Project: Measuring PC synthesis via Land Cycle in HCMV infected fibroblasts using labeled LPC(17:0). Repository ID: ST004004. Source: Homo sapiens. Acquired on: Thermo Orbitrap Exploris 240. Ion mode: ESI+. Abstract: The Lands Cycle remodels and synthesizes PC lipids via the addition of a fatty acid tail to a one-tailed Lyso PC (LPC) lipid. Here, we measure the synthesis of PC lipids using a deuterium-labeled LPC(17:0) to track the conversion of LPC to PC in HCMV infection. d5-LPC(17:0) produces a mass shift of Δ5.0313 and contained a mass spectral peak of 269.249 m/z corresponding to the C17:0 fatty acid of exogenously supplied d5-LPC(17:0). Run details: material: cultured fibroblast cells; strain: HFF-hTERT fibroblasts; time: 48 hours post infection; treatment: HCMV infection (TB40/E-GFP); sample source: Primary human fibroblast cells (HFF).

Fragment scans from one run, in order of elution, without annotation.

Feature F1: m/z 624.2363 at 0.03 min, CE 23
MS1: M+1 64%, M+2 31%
70.0064 [67]
170.9415 [70]
239.0954 [75]
295.1021 [100]
342.7057 [80]
500.9247 [76]

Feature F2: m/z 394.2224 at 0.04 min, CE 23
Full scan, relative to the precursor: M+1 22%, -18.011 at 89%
50.0534 [89]
71.0654 [91]
92.0490 [88]
115.0208 [82]
216.1000 [98]
371.4436 [100]

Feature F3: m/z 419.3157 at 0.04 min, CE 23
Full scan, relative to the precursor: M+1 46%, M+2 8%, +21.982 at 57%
56.0434 [70]
111.8623 [81]
120.1093 [64]
121.1485 [82]
199.0857 [70]
225.9178 [66]
227.8502 [100]
304.2406 [74]
324.6753 [87]
332.7785 [69]
343.1896 [77]
403.7038 [68]

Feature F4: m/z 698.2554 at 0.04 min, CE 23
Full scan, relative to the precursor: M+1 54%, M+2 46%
136.1317 [35]
159.1615 [37]
221.0843 [67]
239.0952 [91]
295.1030 [100]
369.1211 [40]
532.2421 [41]
589.7907 [47]

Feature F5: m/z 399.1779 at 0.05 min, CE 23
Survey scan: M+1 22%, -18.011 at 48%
88.9782 [4]
120.9994 [3]
139.8335 [3]
227.8172 [4]
232.0751 [4]
399.1776 [100]

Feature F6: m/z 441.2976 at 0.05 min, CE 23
62.9029 [9]
65.9526 [8]
98.9696 [8]
214.9737 [8]
231.8086 [8]
262.8815 [9]
287.7079 [8]
301.0072 [8]
392.3838 [9]
441.2954 [100]

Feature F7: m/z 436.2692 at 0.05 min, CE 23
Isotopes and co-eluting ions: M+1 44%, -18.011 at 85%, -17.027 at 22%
68.9412 [93]
234.8750 [84]
330.3937 [86]
348.4036 [100]

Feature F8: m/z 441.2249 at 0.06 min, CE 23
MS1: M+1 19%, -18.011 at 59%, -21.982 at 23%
53.9220 [5]
77.0483 [7]
171.1877 [6]
192.0599 [6]
196.9679 [6]
302.9797 [6]
328.3521 [6]
441.2244 [100]

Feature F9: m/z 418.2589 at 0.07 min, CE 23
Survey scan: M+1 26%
76.9590 [74]
124.9805 [85]
228.8484 [100]
342.1904 [77]

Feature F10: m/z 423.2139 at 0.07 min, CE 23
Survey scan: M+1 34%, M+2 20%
62.0190 [9]
98.8777 [11]
153.9777 [12]
299.2731 [12]
409.9662 [10]
423.2137 [100]

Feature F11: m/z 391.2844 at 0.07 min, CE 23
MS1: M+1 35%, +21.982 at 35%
155.0923 [54]
156.1118 [49]
171.2119 [49]
189.9992 [50]
193.8423 [51]
202.0657 [100]
330.2921 [58]

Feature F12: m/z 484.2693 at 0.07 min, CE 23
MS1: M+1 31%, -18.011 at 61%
60.9654 [36]
95.0570 [37]
151.8499 [36]
287.0994 [31]
356.2404 [41]
484.2751 [100]

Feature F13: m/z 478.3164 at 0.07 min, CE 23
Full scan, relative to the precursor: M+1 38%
52.8924 [99]
109.0320 [88]
292.0750 [83]
373.2707 [100]

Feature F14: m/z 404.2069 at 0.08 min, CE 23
56.0245 [85]
97.1010 [100]
139.8512 [86]
292.3590 [93]
293.2378 [100]
371.7770 [91]

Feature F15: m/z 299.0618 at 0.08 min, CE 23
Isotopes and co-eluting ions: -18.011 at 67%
71.0329 [56]
113.8741 [50]
121.9736 [47]
299.0616 [100]

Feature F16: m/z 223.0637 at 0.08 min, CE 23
79.0900 [14]
164.1900 [13]
223.0636 [100]

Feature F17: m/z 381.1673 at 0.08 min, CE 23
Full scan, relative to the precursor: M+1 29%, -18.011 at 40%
116.1240 [7]
184.9965 [8]
205.9819 [8]
272.8713 [11]
381.1674 [100]

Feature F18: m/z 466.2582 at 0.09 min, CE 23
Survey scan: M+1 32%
59.2463 [87]
60.4239 [78]
62.7513 [91]
66.8045 [81]
67.5168 [89]
67.5961 [94]
71.7928 [100]
78.7131 [82]
168.5072 [87]
171.8452 [79]
177.7408 [86]
249.6178 [83]
382.7017 [81]
398.4757 [89]

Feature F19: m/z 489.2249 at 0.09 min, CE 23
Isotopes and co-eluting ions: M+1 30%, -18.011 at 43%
84.0831 [9]
88.9779 [10]
282.8065 [11]
418.9889 [9]
489.2245 [100]

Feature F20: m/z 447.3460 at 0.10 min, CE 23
136.9456 [81]
222.9505 [92]
234.1620 [100]
278.2831 [84]

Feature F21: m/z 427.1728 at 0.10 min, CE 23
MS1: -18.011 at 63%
74.9608 [29]
144.1378 [28]
321.1976 [30]
427.1732 [100]

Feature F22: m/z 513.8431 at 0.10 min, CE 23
65.0516 [71]
90.1136 [67]
160.1088 [83]
334.1432 [85]
367.7420 [100]
491.0078 [75]

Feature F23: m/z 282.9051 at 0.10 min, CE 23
50.9737 [79]
88.0227 [98]
160.0074 [100]
203.8737 [87]
217.8560 [99]
256.3129 [91]

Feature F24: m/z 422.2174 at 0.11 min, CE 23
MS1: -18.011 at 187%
57.8972 [83]
57.9821 [85]
59.0764 [80]
64.0772 [96]
74.0487 [89]
80.0836 [98]
129.1428 [87]
136.0626 [92]
181.9912 [99]
313.8849 [88]
356.7621 [100]

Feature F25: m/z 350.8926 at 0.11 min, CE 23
77.0958 [39]
90.9768 [100]
109.1214 [40]
224.1607 [40]
282.9066 [48]
333.3201 [45]

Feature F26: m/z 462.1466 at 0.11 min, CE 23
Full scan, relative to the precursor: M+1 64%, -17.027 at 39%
52.9143 [87]
81.1014 [93]
111.8679 [95]
126.8350 [84]
299.3341 [100]
436.1593 [91]

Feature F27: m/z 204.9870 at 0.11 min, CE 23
88.9782 [16]
204.9870 [100]

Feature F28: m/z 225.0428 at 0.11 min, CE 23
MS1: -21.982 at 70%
69.9312 [36]
71.9238 [39]
225.0432 [100]

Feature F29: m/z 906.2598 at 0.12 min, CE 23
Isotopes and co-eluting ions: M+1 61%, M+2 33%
294.9467 [91]
355.0698 [91]
362.7081 [96]
509.3558 [100]
877.8718 [84]

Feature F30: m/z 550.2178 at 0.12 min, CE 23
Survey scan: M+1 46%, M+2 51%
63.1509 [92]
107.0554 [100]
231.8039 [93]

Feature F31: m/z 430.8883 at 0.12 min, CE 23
77.0438 [49]
104.9726 [46]
179.8106 [47]
211.9169 [46]
217.7529 [49]
292.1392 [48]
361.0264 [100]
373.0775 [60]

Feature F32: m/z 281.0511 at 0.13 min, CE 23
56.1469 [44]
56.6964 [39]
62.8241 [39]
64.7847 [41]
65.7328 [41]
68.1907 [41]
71.6517 [40]
79.4806 [39]
82.9000 [39]
92.6446 [39]
107.2257 [36]
109.2901 [35]
122.2153 [44]
129.7820 [40]
131.3629 [42]
157.5691 [37]
170.3333 [46]
223.7714 [49]
281.0518 [100]

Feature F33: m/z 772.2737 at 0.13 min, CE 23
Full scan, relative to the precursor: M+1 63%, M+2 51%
167.9333 [82]
333.8039 [91]
346.4134 [83]
373.9231 [100]
419.0071 [92]
562.8806 [83]
637.8533 [99]

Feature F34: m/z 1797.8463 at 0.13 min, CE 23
174.6287 [98]
203.2616 [76]
250.7719 [83]
285.0477 [84]
351.6717 [90]
354.8025 [77]
601.9306 [85]
908.3464 [86]
927.8453 [84]
1564.9594 [100]

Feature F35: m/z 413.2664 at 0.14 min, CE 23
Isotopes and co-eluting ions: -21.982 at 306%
52.9864 [14]
65.9808 [18]
96.8551 [19]
104.9270 [16]
131.9218 [17]
413.2662 [100]

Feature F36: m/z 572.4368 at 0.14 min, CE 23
95.8656 [79]
147.8514 [88]
162.0746 [85]
199.8673 [81]
227.8628 [100]
237.2656 [80]
272.0251 [84]

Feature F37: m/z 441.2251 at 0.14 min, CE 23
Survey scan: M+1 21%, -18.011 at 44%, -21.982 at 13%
73.3945 [100]
74.0540 [75]
75.6849 [92]
76.7666 [79]
83.4996 [76]
87.4837 [79]
91.7703 [92]
94.9443 [85]
95.2816 [84]
117.2068 [84]
132.2267 [88]
180.3457 [78]
236.5058 [94]
423.0338 [87]

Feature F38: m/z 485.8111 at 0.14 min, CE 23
53.0364 [89]
69.4194 [82]
69.8026 [83]
77.8236 [81]
78.9237 [94]
92.7662 [100]
130.7759 [85]
157.4348 [89]
166.6775 [81]
169.2687 [83]
202.3105 [81]

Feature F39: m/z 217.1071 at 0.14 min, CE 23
49.9256 [16]
70.1003 [17]
110.0064 [15]
122.9434 [14]
150.0571 [15]
155.0702 [28]
186.9241 [15]
217.1065 [100]

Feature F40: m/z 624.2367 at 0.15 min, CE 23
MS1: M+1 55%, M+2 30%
66.2517 [88]
66.4123 [100]
73.9878 [82]
91.5148 [87]
142.3264 [83]
166.2184 [78]
207.5310 [86]
316.6173 [91]

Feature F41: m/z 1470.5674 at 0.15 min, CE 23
202.0889 [100]
447.7629 [68]
462.3483 [63]
815.8025 [58]
860.4589 [53]
1441.4677 [61]

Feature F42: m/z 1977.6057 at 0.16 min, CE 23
243.3347 [100]
282.6648 [83]
284.7025 [83]
286.0106 [100]
555.2546 [86]
1081.9214 [100]
1571.8975 [92]
1749.5916 [95]
1955.1975 [94]

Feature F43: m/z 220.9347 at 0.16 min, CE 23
59.2869 [22]
61.6209 [30]
66.6093 [20]
69.1257 [20]
74.6711 [22]
75.8081 [21]
81.0431 [23]
82.3226 [23]
82.5456 [23]
90.9767 [100]
101.2437 [23]
109.6406 [21]
126.1830 [24]
188.4132 [22]

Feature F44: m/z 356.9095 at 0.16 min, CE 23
84.1111 [55]
98.9915 [51]
117.0666 [49]
189.9944 [45]
198.1223 [58]
202.0656 [100]
235.7487 [54]
263.9691 [48]
287.0068 [73]

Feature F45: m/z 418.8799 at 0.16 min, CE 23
54.0369 [100]
57.0191 [79]
57.9702 [81]
92.0921 [80]
93.1208 [74]
169.0546 [97]

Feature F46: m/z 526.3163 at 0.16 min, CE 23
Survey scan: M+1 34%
55.9268 [100]
92.9709 [95]
112.8482 [79]
158.9136 [80]
160.9585 [77]
402.3976 [91]

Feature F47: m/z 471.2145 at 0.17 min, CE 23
64.9617 [15]
89.1023 [18]
338.9460 [17]
471.2148 [100]

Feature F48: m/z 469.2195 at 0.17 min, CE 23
58.9428 [27]
134.9827 [30]
201.0148 [36]
219.0165 [27]
304.7827 [29]
357.6665 [31]
469.2203 [100]

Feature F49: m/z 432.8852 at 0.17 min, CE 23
108.1226 [87]
117.0537 [82]
317.8781 [83]
384.3521 [100]

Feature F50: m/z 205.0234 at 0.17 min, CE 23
82.0181 [11]
205.0230 [100]

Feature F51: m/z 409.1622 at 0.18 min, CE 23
68.9292 [29]
127.0740 [33]
142.0169 [30]
212.2536 [32]
276.2272 [33]
278.9002 [30]
318.7913 [50]
381.2448 [30]
409.1620 [100]
